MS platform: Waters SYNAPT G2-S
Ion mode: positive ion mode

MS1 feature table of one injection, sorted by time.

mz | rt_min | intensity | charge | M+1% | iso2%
407.8210 | 0.30 | 2.3e2 | - | - | -
234.9405 | 0.57 | 5.7e2 | - | - | -
200.9733 | 0.63 | 2.3e3 | - | - | -
185.9601 | 0.71 | 4.5e3 | - | - | -
153.0660 | 0.85 | 3.7e3 | - | - | -
202.1186 | 0.85 | 1.0e3 | - | - | -
127.0391 | 0.85 | 3.3e2 | - | - | -
378.9380 | 0.91 | 1.8e3 | - | - | -
166.0853 | 0.91 | 1.6e3 | - | - | -
279.0923 | 0.91 | 1.5e3 | - | - | -
356.9574 | 0.91 | 1.3e3 | - | - | -
316.9944 | 0.91 | 7.9e2 | - | - | -
132.9876 | 0.99 | 3.1e3 | - | - | -
258.9806 | 0.99 | 2.3e3 | - | - | -
154.9686 | 0.99 | 1.7e3 | - | - | -
220.1163 | 0.99 | 1.0e3 | - | - | -
195.9304 | 0.99 | 9.7e2 | - | - | -
321.9136 | 0.99 | 9.3e2 | - | - | -
177.9575 | 0.99 | 8.3e2 | - | - | -
131.9307 | 0.99 | 7.3e2 | - | - | -
211.9170 | 0.99 | 4.8e2 | - | - | -
651.1032 | 0.99 | 4.7e2 | - | - | -
176.9763 | 0.99 | 4.5e2 | - | - | -
115.9568 | 0.99 | 3.9e2 | - | - | -
159.0307 | 0.99 | 2.8e2 | - | - | -
291.9872 | 1.05 | 4.4e3 | - | - | -
173.9611 | 1.05 | 4.1e3 | - | - | -
415.9634 | 1.05 | 3.7e3 | - | - | -
423.0073 | 1.05 | 3.3e3 | - | - | -
437.9708 | 1.05 | 3.2e3 | - | - | -
299.9322 | 1.05 | 3.0e3 | - | - | -
335.9774 | 1.05 | 2.8e3 | - | - | -
128.9861 | 1.05 | 2.6e3 | - | - | -
223.9378 | 1.05 | 2.4e3 | - | - | -
110.9758 | 1.05 | 2.3e3 | - | - | -
328.9568 | 1.05 | 2.3e3 | - | - | -
193.9299 | 1.05 | 2.3e3 | - | - | -
145.9663 | 1.05 | 2.2e3 | - | - | -
347.9770 | 1.05 | 2.2e3 | - | - | -
481.9346 | 1.05 | 1.9e3 | - | - | -
361.0016 | 1.05 | 1.8e3 | - | - | -
226.9627 | 1.05 | 1.8e3 | - | - | -
382.0178 | 1.05 | 1.8e3 | - | - | -
199.9606 | 1.05 | 1.7e3 | - | - | -
179.0486 | 1.05 | 1.6e3 | - | - | -
219.0179 | 1.05 | 1.5e3 | - | - | -
155.9509 | 1.05 | 1.5e3 | - | - | -
451.0049 | 1.05 | 1.4e3 | - | - | -
242.9824 | 1.05 | 1.4e3 | - | - | -
153.0409 | 1.05 | 1.3e3 | - | - | -
230.9822 | 1.05 | 1.3e3 | - | - | -
242.0995 | 1.05 | 1.3e3 | - | - | -
215.9715 | 1.05 | 1.1e3 | - | - | -
219.9660 | 1.05 | 1.1e3 | - | - | -
129.9718 | 1.05 | 1.0e3 | - | - | -
245.9458 | 1.05 | 1.0e3 | - | - | -
305.9660 | 1.05 | 1.0e3 | - | - | -
278.5719 | 1.05 | 1.0e3 | - | - | -
329.9353 | 1.05 | 9.7e2 | - | - | -
179.9486 | 1.05 | 8.4e2 | - | - | -
100.9913 | 1.05 | 7.9e2 | - | - | -
308.5818 | 1.05 | 7.6e2 | - | - | -
253.9276 | 1.05 | 7.6e2 | - | - | -
327.9479 | 1.05 | 7.6e2 | - | - | -
198.0372 | 1.05 | 7.4e2 | - | - | -
384.8917 | 1.05 | 7.2e2 | - | - | -
252.9704 | 1.05 | 6.9e2 | - | - | -
469.1007 | 1.05 | 6.7e2 | - | - | -
182.0584 | 1.05 | 5.5e2 | - | - | -
155.9727 | 1.05 | 5.2e2 | - | - | -
211.0206 | 1.05 | 5.0e2 | - | - | -
170.0130 | 1.05 | 4.6e2 | - | - | -
168.9810 | 1.05 | 4.4e2 | - | - | -
275.9090 | 1.05 | 4.0e2 | - | - | -
304.1780 | 1.05 | 4.0e2 | - | - | -
184.9766 | 1.05 | 2.5e2 | - | - | -
161.0945 | 1.05 | 2.3e2 | - | - | -
136.0761 | 1.11 | 4.2e3 | - | - | -
375.0529 | 1.11 | 3.5e3 | 1 | 21 | -
165.0549 | 1.11 | 2.9e3 | - | - | -
409.0832 | 1.11 | 2.7e3 | - | - | -
538.1255 | 1.11 | 2.7e3 | - | - | -
119.0495 | 1.11 | 2.6e3 | - | - | -
269.5664 | 1.11 | 2.6e3 | - | - | -
123.0446 | 1.11 | 2.4e3 | - | - | -
242.5619 | 1.11 | 2.0e3 | - | - | -
204.1353 | 1.11 | 1.8e3 | - | - | -
231.0430 | 1.11 | 1.8e3 | - | - | -
147.0445 | 1.11 | 1.8e3 | - | - | -
101.9766 | 1.11 | 1.6e3 | - | - | -
182.0813 | 1.11 | 1.5e3 | - | - | -
243.0429 | 1.11 | 1.5e3 | - | - | -
131.9511 | 1.11 | 1.5e3 | - | - | -
666.0690 | 1.11 | 1.5e3 | - | - | -
326.0565 | 1.11 | 1.5e3 | - | - | -
115.9647 | 1.11 | 1.0e3 | - | - | -
194.9376 | 1.11 | 9.7e2 | - | - | -
233.0596 | 1.11 | 9.2e2 | - | - | -
157.9661 | 1.11 | 8.5e2 | - | - | -
362.0087 | 1.11 | 8.0e2 | - | - | -
227.9352 | 1.11 | 8.0e2 | - | - | -
446.8939 | 1.11 | 7.8e2 | - | - | -
432.0085 | 1.11 | 7.1e2 | - | - | -
140.9868 | 1.11 | 6.7e2 | - | - | -
270.0594 | 1.11 | 5.6e2 | - | - | -
245.0595 | 1.11 | 5.4e2 | - | - | -
124.9912 | 1.11 | 5.1e2 | - | - | -
337.9910 | 1.11 | 5.1e2 | - | - | -
224.9485 | 1.11 | 4.5e2 | - | - | -
175.9192 | 1.11 | 4.4e2 | - | - | -
117.9598 | 1.11 | 4.3e2 | - | - | -
204.9644 | 1.11 | 3.9e2 | - | - | -
265.0272 | 1.11 | 3.5e2 | - | - | -
152.9037 | 1.11 | 2.6e2 | - | - | -
143.9705 | 1.11 | 2.2e2 | - | - | -
123.0556 | 1.18 | 1.8e3 | - | - | -
231.0107 | 1.18 | 1.7e3 | - | - | -
153.9116 | 1.18 | 1.2e3 | - | - | -
341.9334 | 1.18 | 8.3e2 | - | - | -
323.9219 | 1.18 | 7.8e2 | - | - | -
118.9208 | 1.18 | 4.7e2 | - | - | -
170.0957 | 1.18 | 4.6e2 | - | - | -
174.9900 | 1.18 | 4.5e2 | - | - | -
183.9219 | 1.18 | 3.9e2 | - | - | -
137.9643 | 1.18 | 3.2e2 | - | - | -
127.9789 | 1.18 | 2.9e2 | - | - | -
197.9011 | 1.24 | 6.9e2 | - | - | -
209.9413 | 1.24 | 5.4e2 | - | - | -
251.9397 | 1.24 | 5.4e2 | - | - | -
156.9788 | 1.24 | 5.2e2 | - | - | -
185.8925 | 1.24 | 2.9e2 | - | - | -
162.9982 | 1.32 | 6.3e2 | - | - | -
141.9716 | 1.32 | 5.2e2 | - | - | -
180.0642 | 1.32 | 4.5e2 | - | - | -
197.9255 | 1.32 | 3.6e2 | - | - | -
261.8974 | 1.32 | 3.1e2 | - | - | -
178.9653 | 1.32 | 2.8e2 | - | - | -
175.9765 | 1.38 | 7.0e2 | - | - | -
306.0017 | 1.38 | 6.5e2 | - | - | -
143.9506 | 1.38 | 6.0e2 | - | - | -
150.9145 | 1.38 | 5.1e2 | - | - | -
149.0221 | 1.38 | 4.9e2 | - | - | -
143.0015 | 1.38 | 4.8e2 | - | - | -
210.9326 | 1.38 | 4.5e2 | - | - | -
240.9772 | 1.38 | 4.1e2 | - | - | -
211.9433 | 1.38 | 3.9e2 | - | - | -
156.0442 | 1.38 | 3.7e2 | - | - | -
175.0479 | 1.46 | 3.2e3 | - | - | -
136.0396 | 1.46 | 3.0e3 | - | - | -
154.0502 | 1.46 | 1.3e3 | - | - | -
169.9066 | 1.46 | 9.6e2 | - | - | -
233.9818 | 1.46 | 7.4e2 | - | - | -
142.9662 | 1.46 | 5.9e2 | - | - | -
113.9400 | 1.46 | 5.1e2 | - | - | -
197.9604 | 1.46 | 4.1e2 | - | - | -
218.8677 | 1.46 | 3.5e2 | - | - | -
169.9678 | 1.46 | 2.2e2 | - | - | -
218.1377 | 1.52 | 1.2e3 | - | - | -
116.9745 | 1.52 | 4.2e2 | - | - | -
101.9400 | 1.52 | 3.8e2 | - | - | -
197.9144 | 1.52 | 3.6e2 | - | - | -
271.9088 | 1.52 | 3.3e2 | - | - | -
125.9867 | 1.52 | 2.9e2 | - | - | -
255.8769 | 1.52 | 2.9e2 | - | - | -
159.9560 | 1.52 | 2.7e2 | - | - | -
191.9404 | 1.57 | 2.2e3 | - | - | -
151.9225 | 1.57 | 2.1e3 | - | - | -
309.9368 | 1.57 | 1.1e3 | - | - | -
227.8836 | 1.57 | 5.6e2 | - | - | -
191.9313 | 1.57 | 5.1e2 | - | - | -
134.9424 | 1.57 | 4.6e2 | - | - | -
250.9539 | 1.57 | 4.2e2 | - | - | -
139.9559 | 1.57 | 3.3e2 | - | - | -
229.1410 | 1.57 | 3.3e2 | - | - | -
296.9085 | 1.57 | 2.9e2 | - | - | -
173.9299 | 1.57 | 2.8e2 | - | - | -
102.9549 | 1.57 | 2.5e2 | - | - | -
231.8894 | 1.57 | 2.1e2 | - | - | -
234.9422 | 1.57 | 1.6e2 | - | - | -
268.9098 | 1.65 | 4.4e3 | 1 | 17 | -
250.8995 | 1.65 | 1.6e3 | - | - | -
209.9277 | 1.65 | 1.5e3 | - | - | -
192.9485 | 1.65 | 1.4e3 | - | - | -
114.9712 | 1.65 | 8.4e2 | - | - | -
213.9228 | 1.65 | 5.2e2 | - | - | -
251.9010 | 1.65 | 4.9e2 | - | - | -
193.9170 | 1.65 | 3.8e2 | - | - | -
193.1315 | 1.65 | 2.7e2 | - | - | -
177.9026 | 1.65 | 2.5e2 | - | - | -
201.8859 | 1.65 | 2.1e2 | - | - | -
245.8945 | 1.71 | 1.9e3 | - | - | -
218.9277 | 1.71 | 1.4e3 | - | - | -
184.8856 | 1.71 | 6.8e2 | - | - | -
188.9387 | 1.71 | 3.8e2 | - | - | -
170.9771 | 1.71 | 2.5e2 | - | - | -
194.1177 | 1.79 | 1.3e3 | - | - | -
179.9171 | 1.79 | 8.6e2 | - | - | -
223.9070 | 1.79 | 6.8e2 | - | - | -
286.9197 | 1.79 | 6.5e2 | - | - | -
156.8910 | 1.79 | 5.2e2 | - | - | -
